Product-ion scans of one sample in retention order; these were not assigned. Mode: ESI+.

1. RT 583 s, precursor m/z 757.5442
ProductMz,rel_int
757.5441,999

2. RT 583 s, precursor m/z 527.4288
ProductMz,rel_int
90.9762,94
158.9631,149
184.8898,160
190.9270,34
200.9534,161
252.8754,96
320.8623,53
525.2964,93
527.4286,999

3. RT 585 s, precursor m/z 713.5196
ProductMz,rel_int
713.5178,999

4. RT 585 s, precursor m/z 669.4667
ProductMz,rel_int
90.9776,89
158.9639,251
190.9240,72
200.9522,529
216.9262,89
218.9171,43
226.9509,659
264.9254,44
311.2964,115
326.8978,67
336.9262,90
394.7841,42
666.6375,52
667.4030,48
669.4629,999

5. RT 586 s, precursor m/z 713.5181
ProductMz,rel_int
713.5182,999

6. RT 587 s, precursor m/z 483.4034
ProductMz,rel_int
158.9630,94
184.8903,76
226.9499,53
228.2310,51
283.2650,74
481.2602,272
483.4003,999

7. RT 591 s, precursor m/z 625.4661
ProductMz,rel_int
158.9630,8
216.9225,13
226.9524,19
393.9716,5
475.9913,6
477.9912,10
540.0052,19
558.0159,8
622.0295,163
623.0320,43
625.4659,999

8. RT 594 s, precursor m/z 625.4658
ProductMz,rel_int
90.9760,19
158.9633,48
200.9528,25
216.9240,76
226.9509,99
284.8256,11
331.9528,13
353.9548,13
393.9704,30
413.9792,36
415.9682,23
455.9898,27
457.9818,13
475.9940,40
477.9877,36
540.0062,122
541.0096,30
558.0150,55
622.0295,999
623.0309,253
625.4655,271

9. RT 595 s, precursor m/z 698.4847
ProductMz,rel_int
90.9771,60
158.9631,280
200.9527,130
216.9218,52
218.9195,157
226.9519,999
227.9547,40
234.9054,37
243.9437,36
258.9108,35
294.9336,50
326.9037,34
362.8446,43
362.9234,105
698.4830,845

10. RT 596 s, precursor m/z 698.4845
ProductMz,rel_int
64.9787,34
82.9444,39
90.9768,111
158.9633,265
200.9501,236
216.9204,49
218.9202,70
226.9509,999
227.9547,65
294.9370,57
310.9281,65
311.2991,47
362.9234,221
430.9125,37
698.4850,531

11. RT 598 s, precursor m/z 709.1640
ProductMz,rel_int
90.9765,48
158.9637,73
174.9542,75
200.9517,488
216.9236,28
218.9187,33
226.9495,119
232.9116,55
242.8526,25
252.8761,33
300.9002,24
310.9307,39
336.9317,61
368.8892,23
378.9190,32
707.1685,73
707.4485,71
709.1635,999

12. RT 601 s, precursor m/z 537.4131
ProductMz,rel_int
64.9779,11
102.0920,17
158.9617,12
200.9522,271
206.8926,19
216.9211,10
226.8749,11
226.9507,20
256.2641,129
282.2811,18
283.2612,22
284.2960,35
311.2950,76
312.2969,12
535.3222,14
537.4122,999

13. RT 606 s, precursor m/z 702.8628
ProductMz,rel_int
90.9765,118
158.9636,256
200.9534,102
216.9244,89
218.9193,33
226.9517,999
227.9573,39
294.8637,30
294.9388,23
336.9299,20
362.8537,34
362.9277,203
368.8806,27
369.8920,26
378.9203,20
430.9170,54
699.4824,33
699.9897,19
701.1158,23

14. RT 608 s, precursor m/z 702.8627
ProductMz,rel_int
90.9764,56
158.9636,210
200.9525,55
216.9216,40
218.9221,21
226.9520,999
227.9550,34
234.9084,17
294.8617,15
294.9399,37
300.8999,19
310.9253,15
336.9312,30
362.9265,146
430.9119,36
699.4999,40
699.9943,28
700.4731,18

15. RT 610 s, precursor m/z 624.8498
ProductMz,rel_int
64.9803,12
90.9764,20
125.9922,18
158.9631,62
200.9524,37
216.9228,77
218.9209,29
226.9521,193
331.9571,12
333.9489,10
393.9720,28
413.9763,17
415.9728,17
455.9853,15
475.9921,28
477.9896,62
540.0064,135
541.0101,16
558.0127,47
621.4332,13
621.9370,13
622.0286,999
622.4219,12
623.0303,138

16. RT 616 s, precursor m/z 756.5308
ProductMz,rel_int
90.9755,72
158.9633,423
200.9475,181
216.9223,561
218.9197,88
226.9512,999
232.9078,60
284.9070,103
294.9389,82
336.9291,75
344.8699,62
352.9017,203
360.8502,42
362.9267,171
420.8866,204
422.8800,65
430.9054,69
478.8598,44
488.8769,108
753.4897,54
756.5256,625

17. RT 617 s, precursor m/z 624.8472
ProductMz,rel_int
80.9475,12
90.9764,36
158.9639,104
200.9515,34
216.9222,96
218.9180,30
226.9516,181
269.9368,10
331.9504,18
333.9507,11
352.8958,11
353.9541,11
393.9702,31
413.9769,21
415.9723,18
455.9920,12
475.9968,25
477.9884,37
540.0101,81
541.0098,16
558.0178,34
621.4211,14
621.9371,10
622.0282,999
623.0311,188

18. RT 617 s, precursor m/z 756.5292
ProductMz,rel_int
90.9751,67
158.9637,348
200.9526,223
216.9219,607
218.9187,175
226.9518,999
227.9557,46
284.9120,79
294.9386,41
336.9275,104
352.8979,293
354.8966,41
362.9258,155
420.8850,161
488.8911,40
756.5285,755

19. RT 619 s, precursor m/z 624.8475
ProductMz,rel_int
90.9776,22
158.9635,77
159.9668,12
200.9519,20
216.9220,99
218.9204,49
226.9513,177
352.8952,21
393.9715,24
411.9810,12
413.9739,21
415.9715,32
455.9884,18
475.9921,23
477.9894,48
540.0048,96
541.0108,14
558.0175,25
621.4074,14
622.0291,999
623.0306,149

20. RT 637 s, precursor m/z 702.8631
ProductMz,rel_int
80.9480,14
90.9768,59
158.9644,208
200.9510,59
216.9198,24
226.9516,999
227.9553,46
243.9405,13
294.9405,67
362.9248,148
363.9318,15
378.9254,15
430.9101,45
699.4761,12

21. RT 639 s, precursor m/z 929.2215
ProductMz,rel_int
90.9765,47
158.9639,127
200.9513,75
216.9240,65
218.9185,41
226.9512,378
227.9525,18
294.9382,38
326.8985,24
336.9263,33
342.8773,16
352.8951,97
354.8954,26
355.0660,18
357.0693,21
362.9228,24
386.8522,33
400.8254,17
420.8850,68
422.8876,23
430.9134,42
462.8765,21
488.8665,19
490.8664,24
520.8297,32
588.8202,25
682.7878,18
929.2232,999

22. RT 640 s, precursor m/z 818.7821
ProductMz,rel_int
90.9771,70
158.9636,271
200.9527,166
216.9229,999
218.9191,205
226.9503,970
227.9502,126
274.8811,58
284.9126,72
286.9093,47
294.9370,106
336.9239,85
342.8672,252
344.8712,98
352.8960,226
354.8989,100
362.9249,155
394.8873,52
408.9515,47
410.8599,208
412.8552,170
420.8823,200
422.8860,50
446.8972,49
478.8341,62
480.8407,56
488.8717,98
546.8295,64
548.8256,50
685.4410,47
815.0727,275
815.5794,222
816.0815,55

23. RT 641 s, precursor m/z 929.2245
ProductMz,rel_int
90.9759,106
158.9636,320
200.9539,175
216.9207,322
218.9192,80
226.9511,999
227.9535,58
294.9406,77
326.8978,132
336.9277,210
352.8990,213
354.8910,90
362.9246,141
384.8570,48
392.7979,42
394.8866,109
420.8857,185
422.8828,76
430.9167,100
431.9167,90
452.8522,73
454.8409,42
462.8723,100
488.8654,72
556.8610,46
929.2222,379

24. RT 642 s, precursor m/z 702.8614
ProductMz,rel_int
90.9765,43
158.9641,232
200.9503,41
216.9220,29
226.9512,999
227.9553,45
228.9611,15
243.9408,14
294.9380,41
362.9247,173
363.9283,14
430.9164,34
498.8994,19
699.4775,18
699.9786,14

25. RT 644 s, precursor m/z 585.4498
ProductMz,rel_int
64.9773,60
90.9775,113
107.9678,62
158.9648,299
200.9523,298
216.9228,121
218.9176,59
226.9532,330
248.8834,85
326.8954,78
529.3912,92
583.3926,180
583.8969,111
585.4498,999

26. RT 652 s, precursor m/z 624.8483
ProductMz,rel_int
80.9479,21
90.9763,65
158.9640,166
200.9524,37
216.9227,240
217.9208,15
218.9209,65
226.9520,410
227.9339,12
227.9547,18
228.9589,14
269.9376,10
284.9057,14
294.9383,23
311.2972,11
329.9590,12
333.9547,11
351.9612,11
352.8990,30
352.9451,11
362.9221,11
393.9694,26
413.9749,16
415.9678,17
420.8880,10
455.9904,28
457.9763,16
475.9908,33
477.9885,39
540.0057,127
541.0038,12
558.0147,42
621.3647,11
621.4202,21
622.0286,999
623.0328,200

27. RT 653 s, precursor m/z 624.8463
ProductMz,rel_int
80.9486,37
90.9760,103
148.9342,20
158.9643,156
200.9533,51
216.9230,232
218.9197,75
226.9519,458
227.9558,20
269.9381,14
289.9459,16
291.9402,15
294.9380,23
311.2900,12
331.9559,20
333.9493,14
340.3614,10
352.9030,47
353.9583,11
391.9712,11
393.9713,36
413.9794,10
415.9745,46
420.8832,15
455.9875,19
457.9905,18
475.9951,22
477.9929,34
539.9492,10
540.0046,118
541.0079,22
558.0186,40
621.4086,14
622.0289,999
622.4264,11
623.0347,172

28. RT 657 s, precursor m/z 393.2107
ProductMz,rel_int
90.9763,102
132.9864,45
158.9649,46
391.1967,70
393.2101,999

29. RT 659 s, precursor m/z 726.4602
ProductMz,rel_int
158.9645,17
216.9220,16
226.9520,32
685.4357,999
686.4390,488
687.4414,107
688.4490,15

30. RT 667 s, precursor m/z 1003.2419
ProductMz,rel_int
90.9771,98
158.9642,235
200.9552,138
216.9255,90
218.9189,80
226.9509,999
294.9404,174
326.9003,54
336.9319,111
352.9034,73
354.8982,41
362.9257,195
384.8546,39
394.8914,80
404.9137,74
410.8580,52
420.8771,70
430.9137,205
462.8706,73
472.9058,65
498.9008,86
514.8807,43
530.8518,48
558.8599,42
566.8883,58
598.8492,59
734.8151,62
1003.2380,971

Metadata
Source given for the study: Marine Sediment
Instrument: impact
Method: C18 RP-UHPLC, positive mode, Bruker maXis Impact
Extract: 50% methanol
Material: marine reef sediment
Project: SEED Sediment Samples Dec 2018
